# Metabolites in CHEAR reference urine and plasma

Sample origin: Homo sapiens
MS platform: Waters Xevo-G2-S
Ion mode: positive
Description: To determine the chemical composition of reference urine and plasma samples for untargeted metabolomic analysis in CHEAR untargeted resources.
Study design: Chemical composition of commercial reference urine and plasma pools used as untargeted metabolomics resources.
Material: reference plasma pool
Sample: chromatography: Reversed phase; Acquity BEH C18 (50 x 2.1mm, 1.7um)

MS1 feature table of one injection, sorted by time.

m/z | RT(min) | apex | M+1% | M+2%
103.960 | 3.28 | 1.8e2 | - | -
142.958 | 3.28 | 1.2e2 | - | -
89.491 | 3.32 | 7.1e1 | - | -
245.113 | 3.33 | 1.4e2 | - | -
245.119 | 3.35 | 1.6e2 | - | -
105.957 | 3.35 | 9.1e1 | - | -
171.153 | 3.35 | 7.1e1 | - | -
109.521 | 3.37 | 1.4e2 | - | -
113.959 | 3.38 | 1.8e2 | - | -
421.900 | 3.38 | 1.7e2 | - | -
193.930 | 3.38 | 1.4e2 | - | -
728.970 | 3.40 | 2.0e2 | - | -
110.148 | 3.40 | 1.8e2 | - | -
110.161 | 3.40 | 1.2e2 | - | -
89.624 | 3.40 | 1.1e2 | - | -
302.042 | 3.44 | 1.9e2 | - | -
347.027 | 3.44 | 1.6e2 | - | -
88.514 | 3.46 | 1.8e2 | - | -
90.508 | 3.46 | 1.1e2 | - | -
139.991 | 3.49 | 1.9e2 | - | -
103.961 | 3.49 | 1.8e2 | - | -
508.933 | 3.49 | 1.2e2 | - | -
390.992 | 3.52 | 1.5e2 | - | -
369.003 | 3.54 | 2.0e2 | - | -
756.941 | 3.56 | 1.9e2 | - | -
457.942 | 3.58 | 1.8e2 | - | -
661.917 | 3.68 | 1.6e2 | - | -
940.892 | 3.71 | 1.5e2 | - | -
886.329 | 3.73 | 1.2e2 | - | -
729.909 | 3.73 | 1.1e2 | - | -
872.896 | 3.75 | 1.8e2 | - | -
1042.737 | 3.75 | 1.7e2 | - | -
90.982 | 3.75 | 1.3e2 | - | -
907.299 | 3.77 | 1.9e2 | - | -
600.868 | 3.77 | 1.6e2 | - | -
941.353 | 3.77 | 1.6e2 | - | -
593.930 | 3.77 | 1.5e2 | - | -
1042.910 | 3.77 | 9.5e1 | - | -
1110.884 | 3.78 | 1.9e2 | - | -
736.815 | 3.78 | 1.7e2 | - | -
771.358 | 3.78 | 1.4e2 | - | -
1077.277 | 3.78 | 1.2e2 | - | -
1152.771 | 3.78 | 1.2e2 | - | -
1111.787 | 3.78 | 1.0e2 | - | -
744.853 | 3.78 | 9.2e1 | - | -
525.955 | 3.80 | 1.7e2 | - | -
661.935 | 3.80 | 1.3e2 | - | -
838.905 | 3.82 | 1.6e2 | - | -
907.336 | 3.82 | 1.5e2 | - | -
301.060 | 3.82 | 1.2e2 | - | -
1110.724 | 3.83 | 1.5e2 | - | -
1016.846 | 3.83 | 1.0e2 | - | -
587.555 | 3.87 | 1.1e2 | - | -
301.071 | 3.90 | 1.8e2 | - | -
111.023 | 3.90 | 1.0e2 | - | -
194.110 | 3.92 | 1.9e2 | - | -
111.027 | 3.97 | 1.3e2 | - | -
96.967 | 3.97 | 1.1e2 | - | -
111.522 | 3.97 | 7.8e1 | - | -
139.964 | 4.06 | 1.4e2 | - | -
575.501 | 4.06 | 8.1e1 | - | -
111.527 | 4.08 | 6.8e1 | - | -
105.953 | 4.09 | 8.7e1 | - | -
144.995 | 4.11 | 2.0e2 | - | -
183.990 | 4.11 | 1.5e2 | - | -
367.979 | 4.11 | 1.3e2 | - | -
133.074 | 4.13 | 6.9e1 | - | -
139.986 | 4.14 | 1.7e2 | - | -
96.961 | 4.14 | 1.5e2 | - | -
174.092 | 4.16 | 1.4e2 | - | -
182.960 | 4.16 | 1.1e2 | - | -
383.965 | 4.16 | 1.1e2 | - | -
242.272 | 4.18 | 1.9e2 | - | -
138.001 | 4.18 | 1.8e2 | - | -
90.008 | 4.19 | 1.6e2 | - | -
142.112 | 4.19 | 9.4e1 | - | -
603.524 | 4.19 | 7.3e1 | - | -
139.979 | 4.19 | 5.9e1 | - | -
102.027 | 4.21 | 1.0e2 | - | -
99.015 | 4.23 | 1.6e2 | - | -
90.508 | 4.23 | 9.5e1 | - | -
99.507 | 4.23 | 6.0e1 | - | -
159.083 | 4.24 | 1.7e2 | - | -
171.152 | 4.26 | 1.2e2 | - | -
99.010 | 4.26 | 1.0e2 | - | -
183.158 | 4.30 | 9.3e1 | - | -
126.974 | 4.30 | 7.3e1 | - | -
109.528 | 4.31 | 9.4e1 | - | -
112.022 | 4.33 | 1.1e2 | - | -
113.958 | 4.33 | 1.0e2 | - | -
113.974 | 4.33 | 6.3e1 | - | -
301.084 | 4.35 | 1.8e2 | - | -
167.009 | 4.35 | 6.5e1 | - | -
105.956 | 4.38 | 1.2e2 | - | -
139.972 | 4.38 | 9.2e1 | - | -
182.964 | 4.40 | 1.8e2 | - | -
367.991 | 4.40 | 1.5e2 | - | -
139.998 | 4.42 | 1.5e2 | - | -
183.987 | 4.42 | 1.3e2 | - | -
193.940 | 4.44 | 1.3e2 | - | -
282.913 | 4.44 | 9.6e1 | - | -
159.975 | 4.44 | 5.9e1 | - | -
133.066 | 4.45 | 2.0e2 | - | -
109.032 | 4.47 | 1.7e2 | - | -
193.931 | 4.47 | 1.2e2 | - | -
81.518 | 4.47 | 9.0e1 | - | -
90.508 | 4.47 | 7.6e1 | - | -
224.133 | 4.47 | 7.1e1 | - | -
347.015 | 4.47 | 7.0e1 | - | -
229.131 | 4.49 | 1.6e2 | - | -
420.994 | 4.52 | 2.0e2 | - | -
302.022 | 4.52 | 1.1e2 | - | -
158.007 | 4.52 | 5.4e1 | - | -
112.022 | 4.54 | 1.7e2 | - | -
139.964 | 4.54 | 6.3e1 | - | -
346.028 | 4.55 | 1.9e2 | - | -
234.963 | 4.55 | 1.3e2 | - | -
137.976 | 4.57 | 1.9e2 | - | -
242.305 | 4.57 | 1.8e2 | - | -
421.998 | 4.57 | 1.4e2 | - | -
424.009 | 4.57 | 1.2e2 | - | -
141.985 | 4.59 | 1.3e2 | - | -
234.955 | 4.59 | 1.1e2 | - | -
125.983 | 4.59 | 8.1e1 | - | -
421.005 | 4.59 | 7.9e1 | - | -
109.032 | 4.60 | 1.5e2 | - | -
182.962 | 4.60 | 1.1e2 | - | -
146.972 | 4.62 | 1.5e2 | - | -
133.070 | 4.62 | 8.4e1 | - | -
167.010 | 4.64 | 7.5e1 | - | -
139.997 | 4.66 | 1.5e2 | - | -
421.986 | 4.66 | 1.1e2 | - | -
243.278 | 4.68 | 1.5e2 | - | -
113.960 | 4.68 | 1.5e2 | - | -
171.147 | 4.69 | 1.3e2 | - | -
110.160 | 4.71 | 1.6e2 | - | -
108.068 | 4.73 | 1.7e2 | - | -
229.132 | 4.73 | 1.5e2 | - | -
194.113 | 4.73 | 1.5e2 | - | -
183.985 | 4.73 | 1.5e2 | - | -
99.015 | 4.73 | 1.2e2 | - | -
172.955 | 4.73 | 9.1e1 | - | -
81.518 | 4.73 | 8.5e1 | - | -
241.886 | 4.74 | 1.0e2 | - | -
97.516 | 4.76 | 1.1e2 | - | -
422.020 | 4.76 | 9.8e1 | - | -
154.998 | 4.78 | 1.4e2 | - | -
195.997 | 4.78 | 1.3e2 | - | -
224.130 | 4.78 | 1.1e2 | - | -
419.977 | 4.78 | 7.6e1 | - | -
90.009 | 4.80 | 1.9e2 | - | -
99.011 | 4.80 | 1.5e2 | - | -
172.958 | 4.80 | 1.5e2 | - | -
346.035 | 4.80 | 1.2e2 | - | -
422.000 | 4.80 | 8.0e1 | - | -
221.017 | 4.80 | 5.8e1 | - | -
113.970 | 4.81 | 1.2e2 | - | -
175.513 | 4.81 | 1.1e2 | - | -
229.158 | 4.81 | 8.9e1 | - | -
175.996 | 4.81 | 8.2e1 | - | -
103.952 | 4.83 | 1.9e2 | - | -
141.981 | 4.83 | 1.8e2 | - | -
125.986 | 4.83 | 1.1e2 | - | -
97.970 | 4.85 | 8.7e1 | - | -
279.078 | 4.86 | 1.9e2 | - | -
234.954 | 4.86 | 1.6e2 | - | -
234.944 | 4.86 | 1.6e2 | - | -
146.064 | 4.86 | 9.1e1 | - | -
109.525 | 4.90 | 1.1e2 | - | -
118.080 | 4.90 | 6.5e1 | - | -
96.960 | 4.91 | 1.8e2 | - | -
154.993 | 4.91 | 1.7e2 | - | -
138.996 | 4.91 | 1.6e2 | - | -
90.508 | 4.91 | 1.4e2 | - | -
224.134 | 4.91 | 9.7e1 | - | -
131.531 | 4.91 | 6.8e1 | - | -
142.111 | 4.93 | 8.3e1 | - | -
243.994 | 4.93 | 7.6e1 | - | -
141.986 | 4.95 | 1.3e2 | - | -
102.537 | 4.95 | 9.0e1 | - | -
81.520 | 4.96 | 1.5e2 | - | -
243.284 | 4.96 | 1.3e2 | - | -
175.508 | 4.99 | 2.0e2 | - | -
105.956 | 5.00 | 1.4e2 | - | -
112.026 | 5.00 | 1.3e2 | - | -
111.522 | 5.00 | 1.2e2 | - | -
222.494 | 5.00 | 7.9e1 | - | -
110.150 | 5.02 | 1.5e2 | - | -
371.018 | 5.02 | 1.1e2 | - | -
96.968 | 5.02 | 7.7e1 | - | -
125.991 | 5.04 | 8.3e1 | - | -
133.062 | 5.05 | 1.1e2 | - | -
350.018 | 5.05 | 1.0e2 | - | -
137.960 | 5.05 | 5.2e1 | - | -
99.008 | 5.07 | 1.2e2 | - | -
243.988 | 5.07 | 6.9e1 | - | -
90.527 | 5.09 | 1.1e2 | - | -
118.087 | 5.09 | 1.0e2 | - | -
252.075 | 5.09 | 7.7e1 | - | -
222.488 | 5.12 | 1.9e2 | - | -
